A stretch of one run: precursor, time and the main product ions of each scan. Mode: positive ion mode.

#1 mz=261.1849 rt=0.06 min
intense [over 33%]: 261.1844
moderate [8 to 33%]: 149.0247
faint [up to 8%]: 205.1254	158.9610	173.1445	221.9469

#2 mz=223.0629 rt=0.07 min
intense [over 33%]: 105.0711	149.0247	81.0708
moderate [8 to 33%]: 169.0882	160.1404	101.0328

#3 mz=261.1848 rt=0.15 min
intense [over 33%]: 261.1846
moderate [8 to 33%]: 149.0253
faint [up to 8%]: 205.1241

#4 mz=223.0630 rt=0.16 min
intense [over 33%]: 105.0714
moderate [8 to 33%]: 149.0244	121.1023	111.0820	169.0872	151.0168	75.0153	133.1429	134.9155

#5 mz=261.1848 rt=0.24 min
intense [over 33%]: 261.1848
moderate [8 to 33%]: 149.0251	205.1252
faint [up to 8%]: 112.4834	82.4625

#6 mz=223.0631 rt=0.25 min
intense [over 33%]: 105.0714	223.0655	149.0249
moderate [8 to 33%]: 169.0878	84.0648

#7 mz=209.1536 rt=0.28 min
intense [over 33%]: 209.1535
faint [up to 8%]: 153.0923	196.2496	138.1146

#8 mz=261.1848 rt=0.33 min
intense [over 33%]: 261.1847
moderate [8 to 33%]: 149.0254	205.1254
faint [up to 8%]: 163.1139	147.1527

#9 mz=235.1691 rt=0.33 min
intense [over 33%]: 235.1728
moderate [8 to 33%]: 179.1096	105.0712	119.0869	117.0709
faint [up to 8%]: 137.0975	153.0917	91.0555	117.9483	88.0225	195.1395	218.8788

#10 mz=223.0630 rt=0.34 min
intense [over 33%]: 105.0714	223.0649	149.0250
moderate [8 to 33%]: 121.1026	111.0813	211.1827	119.8865	194.1029

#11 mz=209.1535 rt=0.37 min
intense [over 33%]: 209.1533
faint [up to 8%]: 146.0306	153.0925	178.9775	157.1045

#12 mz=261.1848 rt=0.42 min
intense [over 33%]: 261.1845
moderate [8 to 33%]: 149.0251
faint [up to 8%]: 205.1239	208.9076	185.8631	145.9870	93.0422

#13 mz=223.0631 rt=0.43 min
intense [over 33%]: 105.0711	149.0250
moderate [8 to 33%]: 81.0712	177.0563	96.0921

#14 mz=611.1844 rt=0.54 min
intense [over 33%]: 355.0699	91.0579	299.0622	285.0094	239.0952	356.0704	357.0683
moderate [8 to 33%]: 167.0576	300.0680	286.0151	419.0028	240.0991	287.0104	373.0871
faint [up to 8%]: 420.0027	336.8089	375.0804	303.0238	241.0961	301.0625	221.0864	340.1388	318.7950	308.0685	585.5175	387.2127	99.8668

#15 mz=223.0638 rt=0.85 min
intense [over 33%]: 200.9756	155.9771	177.9592
moderate [8 to 33%]: 156.9835	159.9715	174.9960	113.9655	137.9661	141.9608	132.9607	201.9772	153.9614	159.9462	223.0673	200.0200	178.9600
faint [up to 8%]: 131.9763	200.9552	182.9650	114.9500	102.9498	165.0570	111.9861	93.0715	157.9853	119.0510	84.9390	149.0259

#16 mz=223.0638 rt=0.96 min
intense [over 33%]: 200.9723	155.9746	177.9563	156.9839
moderate [8 to 33%]: 174.9932	113.9639	159.9713	165.0547	137.9641	223.0672	141.9585	201.9734	132.9604	200.0165	159.9481	93.0704	153.9589	178.9604	119.0493
faint [up to 8%]: 121.0663	131.9761	182.9644	114.9497	102.9497	149.0252	178.1242	157.9845	193.0058

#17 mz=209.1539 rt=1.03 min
intense [over 33%]: 209.1535	203.9383
moderate [8 to 33%]: 185.9277	187.9197	205.9307	192.1018	204.9417
faint [up to 8%]: 200.9213	186.9380	149.0607	194.9426	151.0401	190.9358	135.0822	193.1234	95.0867	163.1140	131.8841	153.8918	168.1402	105.0569

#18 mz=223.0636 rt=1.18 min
intense [over 33%]: 200.9722	155.9746	177.9563	156.9835
moderate [8 to 33%]: 159.9713	165.0545	113.9640	174.9930	141.9586	93.0704	137.9643	223.0673	131.9744	201.9759	153.9589	132.9606	119.0508	121.0662	159.9482
faint [up to 8%]: 200.0195	178.1249	114.9497	182.9639	193.0062	102.9492	178.9589	163.0408	79.0553

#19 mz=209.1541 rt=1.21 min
intense [over 33%]: 209.1568	203.9383
moderate [8 to 33%]: 185.9279	187.9202	205.9314	149.0616	192.1050	200.9220
faint [up to 8%]: 151.0404	204.9405	148.9784	205.9109	190.9367	194.9428	167.9786	84.9608	86.0612	158.9888	150.0645	131.0510	186.9664	158.0479	205.2211	95.0868	115.8904

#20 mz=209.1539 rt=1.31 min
intense [over 33%]: 209.1532	203.9382
moderate [8 to 33%]: 185.9282	205.9308	187.9168	192.1042	151.0408	149.0610
faint [up to 8%]: 200.9212	186.9377	186.9220	150.0652	190.9349	204.9411	86.0608	158.9893	186.9672	197.0521	157.9763	116.9677	105.1437	84.9607

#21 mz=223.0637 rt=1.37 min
intense [over 33%]: 200.9723	155.9768	177.9564	156.9836
moderate [8 to 33%]: 159.9713	165.0545	113.9641	141.9587	223.0672	174.9936	121.0649	200.0197	93.0704	137.9641	132.9594	153.9609	201.9762	119.0497	159.9460	178.1247	131.9759
faint [up to 8%]: 178.9595	182.9644	114.9498	91.0556	102.9496	79.0553	163.0401

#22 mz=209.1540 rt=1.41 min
intense [over 33%]: 209.1535	203.9383
moderate [8 to 33%]: 185.9271	192.1045	187.9197	205.9312	204.9410	200.9215	149.0607
faint [up to 8%]: 151.0401	186.9376	84.9606	86.0616	186.9213	167.9781	163.1141	129.0196	165.0925	143.0342	105.0348

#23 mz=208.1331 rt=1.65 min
intense [over 33%]: 203.9383	149.0596	208.1363	84.9602	184.9693
moderate [8 to 33%]: 185.9278	143.9988	192.1048	86.0615
faint [up to 8%]: 150.0658	140.0697	174.9870	102.9714	107.0498	105.0711	87.0062	192.0896	180.1545	95.0866	151.0412

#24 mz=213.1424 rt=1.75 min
intense [over 33%]: 213.1454
moderate [8 to 33%]: 145.0444	129.0497	84.9609	195.1356
faint [up to 8%]: 88.0767	172.9540	172.9786	190.9889	95.0867	109.1025	176.9406	83.0868	201.9250	175.9289	148.9786	132.9044

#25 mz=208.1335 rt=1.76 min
intense [over 33%]: 203.9383	149.0599	208.1363	84.9602	184.9693	185.9275
moderate [8 to 33%]: 143.9970	150.0671	102.9717	86.0614
faint [up to 8%]: 204.9409	125.9874	192.1035	120.9824	165.1152	186.9220	174.9862	121.1028	186.9842	184.9236	107.0508	95.0870

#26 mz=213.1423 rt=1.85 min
intense [over 33%]: 213.1454
moderate [8 to 33%]: 145.0430	129.0496	195.1350
faint [up to 8%]: 190.9887	88.0767	84.9607	197.1131	149.9421	176.9414	172.9784	81.0709	107.0870	135.1182	121.1025	95.0869	83.0223	90.9492	174.7940	128.9523	203.9209	204.9386	83.0870

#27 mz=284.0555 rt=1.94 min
intense [over 33%]: 261.0414
moderate [8 to 33%]: 262.0452	192.9669	133.0875	243.0338
faint [up to 8%]: 239.1509	205.0025	89.0611	279.0568	187.0071	267.1473	245.0714	194.9632	261.8913	268.0143

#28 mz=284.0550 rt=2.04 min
intense [over 33%]: 261.0414
moderate [8 to 33%]: 262.0443	192.9670
faint [up to 8%]: 187.0076	243.0345	205.0021	279.0570	225.0232	108.9595	90.9492	186.9917	175.0066	147.1022	116.9646	197.8706

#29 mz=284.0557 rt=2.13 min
intense [over 33%]: 261.0415
moderate [8 to 33%]: 262.0449	192.9643
faint [up to 8%]: 279.0571	243.0344	225.0248	187.0073	205.0020	90.9492	176.9714	174.9560	171.9827	193.9657	129.9729	190.9859	188.9852	130.9808

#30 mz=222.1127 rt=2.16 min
intense [over 33%]: 200.9722	155.9746	159.9713	222.1159	177.9563	141.9585	113.9639	156.9825
moderate [8 to 33%]: 119.0507	178.1226	200.0194	131.9742	174.9955	165.0567	137.9643	132.9592	153.9608	163.0409	159.9489	163.0773	121.0665	182.9642	93.0713
faint [up to 8%]: 135.0457	114.9496	200.0001	179.1280	91.0553

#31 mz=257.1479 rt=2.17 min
intense [over 33%]: 140.0682
moderate [8 to 33%]: 217.9574	194.9443	212.9545
faint [up to 8%]: 253.8811	257.1493	141.0730	215.9037	184.9584	197.8923	225.8872	207.8783	224.1914	119.0510	121.1543

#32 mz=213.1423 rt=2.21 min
intense [over 33%]: 213.1417
moderate [8 to 33%]: 145.0429	195.1348	129.0495
faint [up to 8%]: 197.1136	179.1022	88.0771	95.0871	81.0710	131.0287	149.9416	84.9610	83.0869	135.1182	93.0711	149.1339	109.1027	113.9643	196.1366	172.9785	91.0553	121.1028	190.9887	127.0774	107.0867	83.0229	129.9747	133.1027

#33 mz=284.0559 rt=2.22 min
intense [over 33%]: 261.0415
moderate [8 to 33%]: 262.0442	192.9643	243.0309
faint [up to 8%]: 225.0242	279.0563	205.0035	261.0156	187.0080	263.0430	186.9920	90.9488	244.0374	261.8933	108.9600	174.9929	146.9758	171.0240	196.2292	174.9555	83.0866	128.9645

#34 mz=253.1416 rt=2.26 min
intense [over 33%]: 213.9226	253.1408
moderate [8 to 33%]: 197.1201	90.9781	231.9368	183.9152	249.0952	201.9241	115.9653	141.0556
faint [up to 8%]: 235.1341	113.9649	99.9878	236.9410	117.9986	155.9760	208.9865	123.0448	203.9397	103.9553	95.0870

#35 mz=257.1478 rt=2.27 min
intense [over 33%]: 140.0681
moderate [8 to 33%]: 194.9441	217.9602	212.9548	257.1475
faint [up to 8%]: 197.8931	141.0733	253.8842	235.8738	215.9044	184.9570	214.2541	125.9639

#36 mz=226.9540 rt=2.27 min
intense [over 33%]: 163.9401	181.9533	186.9563	128.9508
moderate [8 to 33%]: 146.9611	90.9771	226.9535	203.9415	123.9458	105.9350	161.9716	135.9472	163.9671	204.9698	117.9810	153.9569
faint [up to 8%]: 208.9448	90.9487	88.9695	185.1166	84.9607	141.9597	158.9651	121.1023	131.9757	200.9208	119.9768	209.1565

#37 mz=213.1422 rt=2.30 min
intense [over 33%]: 213.1416
moderate [8 to 33%]: 145.0428	129.0478	195.1345
faint [up to 8%]: 197.1109	131.0286	179.1024	149.9426	95.0870	81.0711	109.1023	88.0768	113.9649	107.0867	84.9609	172.9792	111.0816	149.1338	196.1350	135.1178	85.0658	137.0982	147.0234	148.9789	93.0710	91.0554	146.0454	133.1024

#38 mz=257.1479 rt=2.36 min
intense [over 33%]: 140.0681
moderate [8 to 33%]: 194.9441	217.9573	212.9549	257.1492	253.8854
faint [up to 8%]: 235.9707	197.8926	141.0730	215.9048	233.8969	234.0413	211.1152	184.9586	211.0310

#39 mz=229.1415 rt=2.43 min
intense [over 33%]: 229.1409
moderate [8 to 33%]: 207.9759	84.9611	192.9137
faint [up to 8%]: 195.1404	210.9230	81.0711	211.1298	149.1339	107.0872	189.9635	212.1660	165.9654	121.1022	113.9650	164.9851	177.1293	148.0889	164.9193	131.9751

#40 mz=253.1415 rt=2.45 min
intense [over 33%]: 253.1450	213.9228	197.1199
moderate [8 to 33%]: 231.9362	90.9781	201.9240	115.9653	183.9137	141.0555	249.0945	235.1337	179.1095	236.9407	117.9991	203.9384
faint [up to 8%]: 231.0331	155.9753	133.9765	193.1244	162.0273

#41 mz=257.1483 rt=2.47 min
intense [over 33%]: 140.0680
moderate [8 to 33%]: 217.9604	194.9412	212.9544	257.1489
faint [up to 8%]: 253.8828	235.9696	197.8930	215.9044	141.0722	184.9598	163.1124	89.0612

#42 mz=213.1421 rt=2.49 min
intense [over 33%]: 213.1416
moderate [8 to 33%]: 145.0427	129.0479	195.1347
faint [up to 8%]: 197.1106	179.1028	131.0286	95.0869	149.9423	159.1187	81.0712	196.1358	107.0870	149.1346	88.0771	93.0710	135.1185	147.0238	109.1024	84.9608	146.0456	113.0178	133.1024	113.9645	121.1025	179.0858	186.0934	91.0552

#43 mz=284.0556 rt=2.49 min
intense [over 33%]: 261.0414
moderate [8 to 33%]: 262.0493	192.9645	225.0209	243.0311
faint [up to 8%]: 279.0567	261.0154	187.0078	205.0030	263.0461	186.9916	174.9558	193.9671	190.9862	243.0123	206.8902	224.9004	90.9487	252.8955	174.9912	128.9642	146.9751	177.0015	281.0568	232.9017

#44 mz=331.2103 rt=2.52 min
intense [over 33%]: 331.2087
moderate [8 to 33%]: 308.9052	309.9066
faint [up to 8%]: 284.8871	266.8765	244.8927	223.0669	218.8695	89.0813	115.8600

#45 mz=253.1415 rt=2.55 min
intense [over 33%]: 253.1402	213.9222
moderate [8 to 33%]: 197.1195	231.9361	90.9780	123.0817	201.9239	231.0331
faint [up to 8%]: 183.9142	155.9756	99.9880	141.0561	117.9985	95.0865	219.9367	234.1538	147.0830	209.1191	131.0865	113.0618

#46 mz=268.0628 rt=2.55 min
intense [over 33%]: 245.0504	244.8899
moderate [8 to 33%]: 245.0721	216.8945	263.0846	243.0341	234.9049	246.0529
faint [up to 8%]: 227.0604	246.8878	227.0392	113.9650	247.0287	155.9763	246.9974	121.8868	95.0864	97.0660	216.9568

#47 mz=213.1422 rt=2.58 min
intense [over 33%]: 213.1416
moderate [8 to 33%]: 145.0426	129.0479	195.1345
faint [up to 8%]: 197.1105	91.0556	131.0271	81.0712	149.9403	196.1368	95.0869	179.1022	88.0772	84.9610	133.1029	186.0941	107.0870	149.1342	177.1299	93.0711	131.9313	135.1178	147.0232	121.1026	146.0471	198.1154	85.0659	109.1024

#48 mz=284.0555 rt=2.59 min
intense [over 33%]: 261.0414
moderate [8 to 33%]: 262.0491	192.9642
faint [up to 8%]: 243.0349	205.0032	225.0209	279.0521	261.0157	187.0079	90.9489	224.8995	186.9921	190.9871	263.0468	262.8806	174.9556	172.9769	174.9921	260.0695	188.0124	259.0647	113.9653	188.9856	266.1747	245.0726	226.0264	206.8902

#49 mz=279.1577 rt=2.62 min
intense [over 33%]: 279.1564	149.0233
moderate [8 to 33%]: 214.9249
faint [up to 8%]: 255.8845	200.9211	257.0719	257.8790	84.9608	216.8939	90.9779	161.0975	161.0497	79.9640	175.0047

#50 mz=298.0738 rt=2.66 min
intense [over 33%]: 275.0575
moderate [8 to 33%]: 253.8804	276.0621	276.9015	215.9049	257.0506	201.0239
faint [up to 8%]: 239.0389	293.0707	197.8931	113.9649	281.0486	183.0117	288.0560	155.0521	85.0664	235.8739

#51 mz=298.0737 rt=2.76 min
intense [over 33%]: 275.0573
moderate [8 to 33%]: 253.8845	276.0666	257.0512	215.9052	197.8938	201.0227	276.9010
faint [up to 8%]: 293.0699	275.0305	239.0388	258.0543	219.1416	246.8874	279.0534	144.0812	118.8453

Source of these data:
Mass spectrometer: Q Exactive
Study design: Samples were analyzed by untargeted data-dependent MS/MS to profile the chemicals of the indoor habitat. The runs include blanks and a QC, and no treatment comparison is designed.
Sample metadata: run type: blank
Project: MS Human Habitat Group 4
